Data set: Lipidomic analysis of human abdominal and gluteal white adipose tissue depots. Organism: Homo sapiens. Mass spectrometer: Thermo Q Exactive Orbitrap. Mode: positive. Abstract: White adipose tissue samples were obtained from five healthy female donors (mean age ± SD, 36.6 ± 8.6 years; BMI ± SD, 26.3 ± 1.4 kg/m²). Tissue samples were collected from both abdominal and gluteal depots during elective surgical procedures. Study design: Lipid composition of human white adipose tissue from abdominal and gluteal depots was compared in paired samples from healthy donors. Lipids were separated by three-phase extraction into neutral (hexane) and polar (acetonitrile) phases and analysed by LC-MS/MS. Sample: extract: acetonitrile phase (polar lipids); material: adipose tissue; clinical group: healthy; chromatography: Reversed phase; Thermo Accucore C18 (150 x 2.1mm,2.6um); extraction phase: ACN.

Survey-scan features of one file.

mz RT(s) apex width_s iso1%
269.175 1123 4.8e4 61 -
629.098 1123 4.5e4 69 -
870.757 1126 5.2e5 35 66
740.678 1126 3.2e5 16 53
745.633 1126 2.8e5 16 47
891.686 1126 1.0e5 35 65
909.754 1126 9.1e4 24 57
904.797 1126 6.9e4 13 -
846.294 1126 6.4e4 24 -
400.828 1129 6.1e4 35 -
542.929 1129 4.3e4 27 -
406.954 1131 5.1e4 85 -
964.786 1131 5.0e4 51 -
532.441 1134 5.5e4 35 -
270.215 1134 5.0e4 16 -
601.472 1134 4.2e4 19 -
896.770 1137 4.0e5 21 73
901.728 1137 3.8e5 21 65
917.701 1137 8.8e4 19 -
504.321 1137 5.5e4 32 -
470.334 1137 4.8e4 72 -
755.697 1139 9.3e4 27 -
475.311 1139 6.2e4 370 -
527.406 1139 4.7e4 27 -
759.648 1142 1.3e5 40 62
306.243 1142 5.1e4 128 -
363.172 1142 4.5e4 16 -
282.280 1142 4.2e4 16 -
360.151 1145 4.2e4 21 -
299.222 1147 4.3e4 29 -
1142.371 1150 3.0e5 13 113
476.308 1150 4.6e4 21 -
832.741 1153 1.2e5 48 64
838.702 1153 6.9e4 29 -
659.483 1153 5.6e4 21 -
426.219 1153 5.1e4 80 -
483.343 1155 5.4e4 21 -
429.844 1155 5.0e4 43 -
688.523 1155 4.8e4 21 -
372.067 1155 4.7e4 13 -
863.713 1158 5.0e4 29 -
754.693 1161 1.6e5 19 -
837.695 1161 1.2e5 48 -
582.864 1161 5.3e4 53 -
436.858 1161 5.1e4 29 -
780.709 1163 2.7e5 43 54
785.664 1163 2.3e5 40 50
638.310 1163 4.5e4 13 -
806.725 1166 2.8e5 40 53
811.681 1166 2.3e5 40 62
927.743 1166 1.2e5 24 75
858.757 1166 6.3e4 29 -
504.321 1166 5.7e4 16 -
293.174 1166 5.7e4 262 -
294.241 1166 5.3e4 59 -
271.190 1166 5.2e4 64 -
922.788 1169 1.7e5 21 51
374.064 1169 5.1e4 51 -
531.409 1171 4.9e4 24 -
314.278 1171 4.7e4 43 -
432.333 1174 4.6e4 46 -
497.832 1174 4.3e4 32 -
893.701 1177 4.2e5 32 60
688.522 1177 5.6e4 56 -
263.082 1177 4.6e4 38 -
841.669 1179 3.9e5 30 53
478.179 1179 6.1e4 112 -
929.745 1179 5.9e4 32 -
402.359 1179 5.3e4 43 -
415.107 1179 4.3e4 16 -
411.120 1182 7.6e4 819 -
867.685 1185 5.6e5 27 63
919.717 1185 3.7e5 16 59
815.654 1185 2.4e5 16 49
728.660 1185 1.2e5 16 -
683.602 1185 1.1e5 16 59
721.554 1185 1.1e5 13 -
926.819 1185 1.1e5 19 78
709.516 1185 7.4e4 80 -
672.527 1185 6.0e4 46 -
453.167 1185 5.4e4 131 -
746.566 1190 5.5e4 38 -
551.504 1190 4.9e4 51 -
659.515 1190 4.9e4 16 -
561.111 1193 7.3e4 705 -
699.597 1193 5.0e4 43 -
426.843 1193 4.8e4 37 -
372.067 1193 4.7e4 16 -
476.907 1193 4.7e4 43 -
773.664 1195 5.2e5 16 54
396.908 1195 5.8e4 271 -
752.792 1195 5.6e4 53 -
930.761 1198 6.1e4 11 -
457.275 1198 4.9e4 54 -
337.216 1201 6.4e4 35 -
615.456 1201 5.5e4 19 -
314.278 1203 5.0e4 43 -
532.441 1203 4.6e4 13 -
834.756 1209 4.5e5 40 61
839.712 1209 4.0e5 35 56
886.789 1209 1.3e5 16 85
891.743 1209 1.2e5 19 -
855.686 1209 6.0e4 21 -
312.253 1209 5.6e4 11 -
479.107 1209 4.9e4 27 -
270.215 1209 4.5e4 27 -
450.359 1209 4.5e4 21 -
319.225 1209 4.3e4 29 -
417.302 1211 6.2e4 83 -
294.241 1211 5.7e4 40 -
299.222 1211 5.1e4 32 -
637.470 1214 5.3e4 16 -
531.409 1214 4.7e4 21 -
737.556 1217 4.8e5 16 45
860.772 1217 3.1e5 32 70
865.727 1217 2.8e5 32 58
809.743 1217 2.4e5 45 -
732.601 1217 2.0e5 16 56
950.817 1217 5.5e4 11 -
575.126 1217 5.0e4 43 -
813.695 1219 4.0e5 48 52
829.670 1219 7.3e4 24 -
271.189 1219 5.4e4 27 -
929.758 1222 2.7e5 19 63
924.803 1225 2.8e5 21 62
699.797 1225 6.1e4 83 -
504.321 1225 5.5e4 37 -
726.625 1225 5.0e4 35 -
818.782 1227 6.4e4 120 -
582.864 1227 6.2e4 75 -
601.472 1227 4.6e4 43 -
340.394 1227 4.6e4 37 -
601.524 1227 4.4e4 16 -
782.724 1230 3.2e5 19 58
898.788 1230 2.8e5 16 60
903.743 1230 2.4e5 16 72
788.682 1230 1.4e5 45 -
593.599 1230 5.7e4 16 -
808.740 1233 4.5e5 43 -
270.215 1235 6.6e4 35 -
432.919 1235 6.2e4 45 -
450.359 1235 5.8e4 40 -
306.243 1238 5.7e4 70 -
402.825 1238 5.1e4 32 -
928.833 1241 3.1e5 16 69
446.889 1241 1.3e5 762 -
973.745 1241 7.8e4 11 -
402.358 1241 6.1e4 126 -
687.203 1241 5.7e4 160 -
964.785 1241 5.1e4 27 -
626.537 1241 4.9e4 94 -
439.151 1243 1.4e5 910 -
378.901 1243 9.9e4 867 -
476.331 1243 5.7e4 91 -
549.488 1243 5.4e4 11 -
359.205 1243 5.3e4 56 -
289.178 1243 4.5e4 43 -
507.139 1246 9.2e4 894 -
615.457 1246 6.0e4 38 -
679.367 1246 5.4e4 16 -
312.253 1246 5.4e4 54 -
688.522 1246 5.3e4 24 -
532.440 1246 5.2e4 22 -
313.098 1246 5.1e4 64 -
903.817 1249 3.9e5 27 35
926.817 1249 2.4e5 22 57
843.685 1251 4.0e5 16 55
769.528 1251 2.4e5 14 62
764.573 1251 1.6e5 14 39
931.773 1251 1.5e5 22 62
947.729 1251 1.3e5 16 -
532.883 1251 6.2e4 372 -
542.929 1251 5.4e4 158 -
493.123 1254 1.1e5 908 -
635.881 1254 7.7e4 482 -
282.280 1254 5.7e4 113 -
341.233 1254 5.0e4 16 -
730.585 1257 4.7e5 16 50
713.558 1257 1.7e5 14 61
566.571 1257 6.2e4 200 -
264.929 1257 6.1e4 128 -
699.597 1257 5.9e4 88 -
531.409 1257 5.5e4 120 -
291.195 1260 5.8e4 80 -
629.556 1260 5.8e4 134 -
335.221 1260 5.1e4 88 -
888.803 1262 3.1e5 19 70
593.600 1262 5.3e4 16 -
290.867 1262 4.8e4 67 -
893.759 1265 2.4e5 16 63
817.670 1265 1.2e5 13 -
964.786 1265 5.4e4 48 -
251.164 1265 4.8e4 35 -
369.429 1271 6.2e4 266 -
415.106 1271 5.8e4 80 -
504.859 1271 5.0e4 51 -
867.743 1273 4.9e5 16 68
883.717 1273 9.7e4 11 -
299.222 1273 5.2e4 53 -
294.241 1276 5.3e4 48 -
370.296 1276 5.3e4 147 -
638.310 1276 5.0e4 37 -
255.979 1276 5.0e4 29 -
514.877 1278 8.0e4 775 -
637.469 1278 6.1e4 43 -
363.294 1278 4.4e4 51 -
303.159 1281 4.6e4 16 -
688.523 1284 5.8e4 83 -
263.082 1284 5.5e4 27 -
836.772 1286 4.0e5 46 59
841.727 1286 3.4e5 43 54
604.792 1286 4.4e4 19 -
709.517 1289 4.8e4 21 -
314.278 1292 5.4e4 101 -
396.908 1292 5.0e4 258 -
975.762 1294 8.1e4 11 -
479.107 1294 5.2e4 40 -
537.167 1294 4.9e4 37 -
930.849 1297 3.3e5 13 60
928.835 1297 2.4e5 19 63
933.790 1297 1.8e5 13 64
565.820 1297 4.7e4 136 -
703.868 1297 4.6e4 21 -
476.307 1297 4.4e4 21 -
810.755 1300 3.9e5 19 53
815.711 1300 3.3e5 45 52
538.801 1300 5.1e4 35 -
303.290 1300 5.0e4 35 -
719.855 1302 1.4e5 772 -
417.302 1302 6.7e4 35 -
374.064 1302 4.8e4 21 -
532.440 1302 4.5e4 37 -
905.833 1305 5.0e5 24 -
949.746 1305 1.5e5 13 62
577.520 1305 8.6e4 22 -
571.429 1305 7.3e4 160 -
330.264 1305 5.7e4 432 -
670.564 1305 5.3e4 154 -
974.814 1305 5.2e4 64 -
761.222 1305 5.1e4 45 -
312.253 1305 4.7e4 13 -
629.098 1305 4.7e4 30 -
637.469 1308 8.1e4 30 -
478.179 1308 5.7e4 37 -
261.093 1308 5.2e4 125 -
816.570 1308 5.1e4 32 -
461.328 1310 7.1e4 83 -
381.226 1310 5.2e4 69 -
550.219 1310 4.8e4 48 -
536.804 1313 4.7e4 22 -
890.818 1316 1.9e5 27 62
582.864 1316 5.8e4 189 -
319.225 1316 4.9e4 115 -
871.716 1318 3.8e5 16 60
895.775 1318 1.3e5 32 -
504.321 1318 6.1e4 243 -
282.280 1318 5.5e4 40 -
845.801 1321 7.2e4 563 -
341.233 1321 5.5e4 40 -
311.127 1321 4.9e4 67 -
326.342 1321 4.7e4 30 -
392.937 1321 4.4e4 22 -
816.571 1324 4.0e4 13 -
864.803 1329 1.3e5 45 62
869.758 1329 1.2e5 37 -
303.158 1329 4.5e4 27 -
317.116 1332 8.8e4 889 -
845.701 1332 8.8e4 11 -
269.175 1332 4.5e4 37 -
336.239 1332 4.5e4 27 -
409.273 1335 5.6e4 27 -
659.515 1335 5.0e4 16 -
575.126 1335 4.7e4 16 -
593.443 1335 4.1e4 16 -
896.777 1337 5.9e4 11 -
270.215 1337 5.8e4 83 -
615.458 1337 5.1e4 19 -
476.906 1337 4.8e4 69 -
414.184 1343 6.0e4 29 -
372.167 1343 5.5e4 125 -
838.787 1345 1.3e5 48 62
843.743 1345 1.1e5 48 -
729.521 1345 6.0e4 109 -
638.310 1345 4.8e4 37 -
489.877 1345 4.8e4 37 -
315.179 1348 4.1e4 37 -
633.808 1348 4.0e4 21 -
852.732 1348 3.9e4 21 -
930.850 1351 1.8e5 13 68
935.806 1351 1.4e5 16 72
870.762 1351 7.5e4 32 -
432.333 1351 5.6e4 285 -
637.469 1351 5.0e4 61 -
374.064 1351 4.1e4 29 -
255.979 1353 5.3e4 80 -
417.302 1353 4.8e4 77 -
311.127 1353 4.7e4 56 -
269.137 1353 3.9e4 19 -
372.066 1356 4.7e4 21 -
746.565 1356 4.4e4 37 -
846.486 1359 4.7e4 69 -
303.159 1361 5.2e4 37 -
760.585 1361 4.7e4 13 -
844.747 1364 6.5e4 37 -
457.276 1364 5.5e4 432 -
585.478 1364 4.8e4 45 -
925.764 1366 1.3e5 13 58
415.107 1366 5.5e4 160 -
654.569 1366 5.1e4 53 -
554.464 1366 4.8e4 16 -
465.363 1369 5.3e4 74 -
879.748 1369 4.2e4 24 -
615.458 1369 4.2e4 13 -
698.594 1372 5.8e4 245 -
453.167 1372 5.2e4 19 -
479.107 1372 5.0e4 157 -
286.908 1374 4.4e4 27 -
356.389 1377 5.7e4 365 -
341.233 1377 5.1e4 29 -
454.867 1377 4.8e4 90 -
416.355 1377 4.5e4 24 -
675.416 1377 4.5e4 58 -
899.748 1380 9.9e4 11 -
260.950 1380 4.3e4 21 -
328.257 1380 3.7e4 24 -
833.242 1382 5.7e4 45 -
699.597 1382 5.1e4 85 -
263.082 1385 5.1e4 74 -
326.342 1385 4.5e4 24 -
464.913 1385 3.9e4 37 -
264.929 1390 4.8e4 48 -
267.232 1390 4.3e4 19 -
391.342 1393 5.2e4 90 -
857.759 1396 1.7e5 19 62
638.310 1396 5.0e4 45 -
852.802 1398 2.4e5 19 60
336.239 1398 5.2e4 96 -
862.752 1401 4.9e4 24 -
627.238 1404 5.2e4 34 -
450.896 1404 4.2e4 45 -
575.126 1404 4.2e4 37 -
303.290 1406 5.5e4 53 -
311.295 1406 5.2e4 34 -
797.744 1406 4.1e4 32 -
270.280 1409 1.1e5 991 -
537.168 1409 6.3e4 133 -
328.249 1414 5.5e4 301 -
325.272 1414 4.4e4 21 -
341.233 1417 5.1e4 24 -
270.215 1417 5.0e4 80 -
261.093 1417 4.5e4 32 -
409.373 1420 4.3e4 32 -
353.231 1420 3.8e4 21 -
820.780 1422 5.9e4 45 -
659.515 1422 5.6e4 82 -
937.822 1422 5.2e4 11 -
379.253 1422 4.5e4 16 -
341.268 1422 3.9e4 19 -
932.867 1425 5.1e4 11 -
414.184 1425 3.9e4 16 -
344.299 1428 4.5e4 19 -
643.836 1430 5.5e4 271 -
269.175 1430 5.2e4 159 -
532.883 1430 5.2e4 88 -
699.598 1430 4.7e4 19 -
288.956 1433 4.6e4 29 -
879.749 1433 3.8e4 21 -
855.830 1436 6.7e4 595 -
464.912 1436 5.7e4 207 -
263.165 1436 5.3e4 37 -
633.807 1438 5.7e4 58 -
325.200 1438 4.3e4 53 -
911.806 1441 1.3e5 16 -
906.849 1441 9.3e4 13 74
687.444 1441 5.4e4 48 -
329.361 1441 4.9e4 66 -
550.418 1441 4.6e4 13 -
376.307 1441 4.3e4 53 -
311.127 1443 6.1e4 29 -
476.906 1443 4.5e4 50 -
531.409 1446 5.1e4 122 -
392.938 1449 5.5e4 154 -
886.768 1449 5.0e4 74 -
307.190 1449 4.5e4 27 -
659.515 1451 5.2e4 69 -
879.822 1454 5.1e4 13 -
880.833 1457 6.8e4 16 -
670.563 1457 4.7e4 48 -
418.350 1457 4.5e4 66 -
312.253 1457 4.4e4 21 -
481.285 1459 5.2e4 237 -
344.299 1459 4.3e4 16 -
264.929 1459 4.3e4 19 -
326.342 1459 4.2e4 19 -
306.243 1462 5.6e4 266 -
303.290 1465 5.0e4 123 -
269.137 1465 4.0e4 50 -
341.269 1467 4.0e4 40 -
760.585 1467 3.7e4 21 -
862.752 1470 5.1e4 98 -
